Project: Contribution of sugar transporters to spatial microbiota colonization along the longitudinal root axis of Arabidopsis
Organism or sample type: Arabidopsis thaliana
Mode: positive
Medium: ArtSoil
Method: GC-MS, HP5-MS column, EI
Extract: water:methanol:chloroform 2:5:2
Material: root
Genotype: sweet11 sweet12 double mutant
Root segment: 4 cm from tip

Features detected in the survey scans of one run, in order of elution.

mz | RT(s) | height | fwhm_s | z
217.0 | 586 | 1.4e3 | 2 | -
198.0 | 586 | 1.8e3 | 2 | -
121.0 | 588 | 1.4e3 | 2 | -
95.0 | 588 | 2.1e3 | 2 | -
92.9 | 588 | 1.6e3 | 3 | -
240.0 | 588 | 3.3e3 | 1 | 1
281.0 | 588 | 3.0e3 | 2 | 1
221.0 | 589 | 4.8e3 | 2 | -
355.0 | 589 | 1.6e3 | 2 | -
266.9 | 589 | 1.6e3 | 2 | -
222.0 | 589 | 1.6e3 | 1 | -
306.1 | 589 | 1.8e3 | 2 | -
117.1 | 589 | 5.5e3 | 2 | -
219.0 | 590 | 2.2e3 | 2 | -
143.0 | 590 | 2.0e3 | 3 | -
111.1 | 590 | 4.2e3 | 2 | -
303.1 | 590 | 2.1e3 | 1 | 1
275.1 | 590 | 2.0e3 | 1 | 1
171.0 | 593 | 3.1e3 | 3 | -
230.1 | 594 | 5.1e3 | 2 | -
115.0 | 594 | 3.9e3 | 2 | -
216.1 | 594 | 2.4e3 | 2 | -
132.0 | 594 | 7.9e3 | 2 | -
102.0 | 594 | 6.4e3 | 2 | -
114.0 | 594 | 5.8e3 | 2 | -
72.1 | 594 | 5.4e3 | 2 | -
204.1 | 594 | 5.3e3 | 2 | -
294.1 | 594 | 5.2e3 | 1 | 1
191.0 | 594 | 4.4e3 | 2 | -
172.0 | 594 | 3.2e3 | 2 | -
159.0 | 594 | 2.9e3 | 2 | -
217.1 | 594 | 2.8e3 | 3 | -
174.0 | 594 | 2.8e3 | 1 | -
116.0 | 594 | 2.5e3 | 2 | -
231.0 | 594 | 2.3e3 | 2 | -
160.0 | 594 | 2.2e3 | 2 | -
158.0 | 594 | 2.0e3 | 2 | -
188.0 | 594 | 2.0e3 | 1 | -
276.0 | 594 | 1.8e3 | 2 | -
163.0 | 594 | 1.7e3 | 2 | -
192.0 | 594 | 1.5e3 | 2 | -
176.9 | 594 | 1.5e3 | 2 | -
176.0 | 594 | 1.3e3 | 2 | -
103.0 | 594 | 4.9e3 | 2 | -
86.0 | 594 | 4.3e3 | 2 | -
146.1 | 594 | 3.5e3 | 2 | -
186.0 | 594 | 3.4e3 | 1 | -
205.0 | 594 | 2.0e3 | 2 | -
135.0 | 594 | 1.8e3 | 2 | -
248.1 | 594 | 1.7e3 | 1 | 1
144.0 | 594 | 1.4e3 | 2 | -
84.1 | 594 | 4.9e3 | 2 | -
113.1 | 594 | 4.4e3 | 2 | -
112.1 | 594 | 4.1e3 | 2 | -
141.1 | 594 | 3.2e3 | 2 | -
154.0 | 594 | 3.0e3 | 2 | -
99.1 | 595 | 6.9e3 | 1 | -
70.1 | 595 | 6.3e3 | 2 | -
198.2 | 595 | 4.1e3 | 2 | -
89.0 | 595 | 4.1e3 | 2 | -
126.1 | 595 | 3.9e3 | 2 | -
98.1 | 595 | 3.8e3 | 2 | -
155.1 | 595 | 2.4e3 | 2 | -
140.1 | 595 | 1.9e3 | 2 | -
82.0 | 595 | 1.5e3 | 2 | -
169.1 | 595 | 1.5e3 | 2 | -
228.1 | 595 | 7.5e3 | 1 | 1
83.0 | 595 | 5.5e3 | 2 | -
87.0 | 595 | 5.4e3 | 2 | -
97.0 | 595 | 4.3e3 | 2 | -
157.0 | 595 | 3.0e3 | 2 | -
173.0 | 595 | 2.3e3 | 2 | -
96.0 | 595 | 2.1e3 | 2 | -
111.0 | 595 | 1.3e3 | 2 | -
142.1 | 596 | 2.9e3 | 2 | -
174.0 | 597 | 2.5e3 | 2 | -
128.0 | 598 | 2.7e3 | 2 | -
228.1 | 598 | 1.7e3 | 2 | -
257.1 | 598 | 1.4e3 | 1 | -
156.0 | 599 | 2.4e3 | 2 | -
142.0 | 599 | 1.3e3 | 1 | -
181.0 | 599 | 2.6e3 | 2 | -
153.0 | 599 | 2.3e3 | 1 | -
238.0 | 599 | 1.8e3 | 2 | -
352.1 | 599 | 1.3e3 | 1 | -
283.1 | 599 | 6.4e3 | 2 | 1
337.1 | 599 | 3.3e3 | 1 | -
158.0 | 599 | 2.5e3 | 2 | -
443.2 | 600 | 6.3e3 | 1 | 1
356.0 | 600 | 4.7e3 | 2 | -
191.0 | 600 | 3.4e3 | 2 | -
261.0 | 600 | 3.4e3 | 1 | 1
357.0 | 600 | 3.2e3 | 2 | 1
445.1 | 600 | 1.9e3 | 2 | 1
205.0 | 600 | 1.8e3 | 2 | -
248.9 | 600 | 1.3e3 | 2 | 1
339.0 | 600 | 1.9e3 | 2 | -
322.9 | 600 | 1.9e3 | 2 | 1
250.9 | 600 | 1.5e3 | 1 | -
265.0 | 600 | 1.3e3 | 1 | -
157.0 | 600 | 1.3e3 | 2 | -
239.1 | 600 | 3.8e3 | 2 | 1
254.1 | 600 | 3.2e3 | 2 | 1
97.0 | 600 | 2.5e3 | 4 | -
146.1 | 601 | 3.5e3 | 3 | -
199.0 | 601 | 1.4e3 | 4 | -
128.1 | 602 | 5.5e3 | 2 | -
103.0 | 602 | 4.0e3 | 2 | -
95.0 | 602 | 2.8e3 | 2 | -
114.1 | 602 | 7.7e3 | 2 | -
143.0 | 602 | 5.1e3 | 2 | -
71.1 | 602 | 2.9e3 | 3 | -
85.0 | 602 | 2.0e3 | 6 | -
185.1 | 602 | 1.6e3 | 2 | -
113.1 | 602 | 1.3e3 | 4 | -
111.1 | 602 | 5.5e3 | 2 | -
117.0 | 602 | 3.2e3 | 4 | -
219.0 | 602 | 2.4e3 | 2 | -
115.0 | 602 | 2.1e3 | 2 | -
303.1 | 602 | 2.1e3 | 2 | 1
100.0 | 603 | 1.7e3 | 2 | -
174.0 | 603 | 1.7e3 | 2 | -
169.1 | 603 | 1.6e3 | 2 | -
213.0 | 603 | 1.6e3 | 2 | 1
243.0 | 603 | 2.3e3 | 2 | -
139.0 | 603 | 2.5e3 | 2 | -
337.0 | 603 | 1.4e3 | 2 | 1
224.0 | 603 | 1.3e3 | 2 | -
181.0 | 604 | 2.0e3 | 2 | -
156.1 | 604 | 1.5e3 | 2 | -
283.1 | 604 | 1.6e3 | 1 | 1
102.0 | 604 | 2.5e3 | 2 | -
275.1 | 604 | 1.8e3 | 2 | -
130.0 | 604 | 8.6e3 | 2 | -
154.0 | 604 | 3.3e3 | 2 | -
159.1 | 605 | 3.6e3 | 2 | -
129.1 | 605 | 6.9e3 | 2 | -
141.0 | 605 | 4.2e3 | 2 | -
125.0 | 605 | 1.6e3 | 2 | -
143.1 | 605 | 5.0e3 | 2 | 1
104.0 | 605 | 2.6e3 | 2 | -
83.0 | 605 | 1.8e3 | 2 | -
61.0 | 605 | 1.6e3 | 2 | -
160.0 | 605 | 1.3e3 | 2 | -
140.0 | 606 | 1.3e3 | 1 | -
143.1 | 608 | 3.3e3 | 2 | -
97.0 | 608 | 2.4e3 | 2 | -
141.0 | 608 | 2.1e3 | 2 | -
115.0 | 608 | 1.8e3 | 4 | -
88.0 | 608 | 1.6e3 | 2 | -
113.0 | 608 | 1.3e3 | 4 | -
159.0 | 609 | 1.3e3 | 2 | -
103.0 | 609 | 3.8e3 | 2 | -
229.1 | 609 | 2.6e3 | 2 | 1
219.1 | 609 | 1.8e3 | 1 | -
85.0 | 609 | 2.2e3 | 3 | -
99.0 | 610 | 1.4e3 | 3 | -
71.1 | 610 | 2.3e3 | 4 | -
72.1 | 610 | 4.0e3 | 2 | -
114.0 | 610 | 5.7e3 | 2 | -
143.0 | 610 | 3.0e3 | 2 | -
128.0 | 611 | 1.4e3 | 2 | -
139.9 | 612 | 1.3e3 | 2 | -
373.1 | 612 | 8.9e3 | 2 | 1
61.0 | 613 | 1.6e3 | 1 | -
129.1 | 613 | 2.3e3 | 2 | -
146.0 | 613 | 2.0e3 | 2 | -
185.1 | 613 | 1.9e3 | 2 | -
60.9 | 613 | 1.4e3 | 4 | -
159.0 | 613 | 1.3e3 | 2 | -
117.0 | 613 | 8.5e3 | 2 | -
116.0 | 613 | 7.1e3 | 2 | -
144.0 | 613 | 1.5e3 | 2 | -
245.0 | 613 | 3.7e3 | 2 | -
234.1 | 613 | 2.0e3 | 1 | -
118.0 | 613 | 1.5e3 | 2 | -
202.0 | 613 | 1.4e3 | 2 | -
102.0 | 615 | 3.4e3 | 2 | -
125.0 | 615 | 1.9e3 | 2 | -
218.0 | 615 | 1.7e3 | 2 | -
228.0 | 616 | 3.3e3 | 2 | 1
217.0 | 616 | 1.3e3 | 2 | -
210.9 | 617 | 1.4e3 | 2 | -
174.1 | 617 | 1.0e4 | 2 | 1
290.1 | 617 | 3.0e3 | 2 | -
86.0 | 617 | 2.0e3 | 2 | -
100.0 | 617 | 2.0e3 | 2 | -
248.1 | 618 | 9.9e3 | 2 | 1
257.0 | 619 | 1.4e3 | 2 | -
129.0 | 620 | 2.2e3 | 2 | -
185.1 | 620 | 1.9e3 | 2 | -
182.0 | 622 | 1.3e3 | 2 | -
350.1 | 622 | 1.6e3 | 1 | 1
142.0 | 622 | 1.7e3 | 2 | -
185.1 | 623 | 1.8e3 | 1 | -
129.0 | 623 | 2.9e3 | 2 | -
257.0 | 626 | 3.6e3 | 2 | -
142.0 | 627 | 3.4e3 | 2 | -
71.0 | 627 | 2.4e3 | 3 | -
283.0 | 627 | 1.4e3 | 2 | -
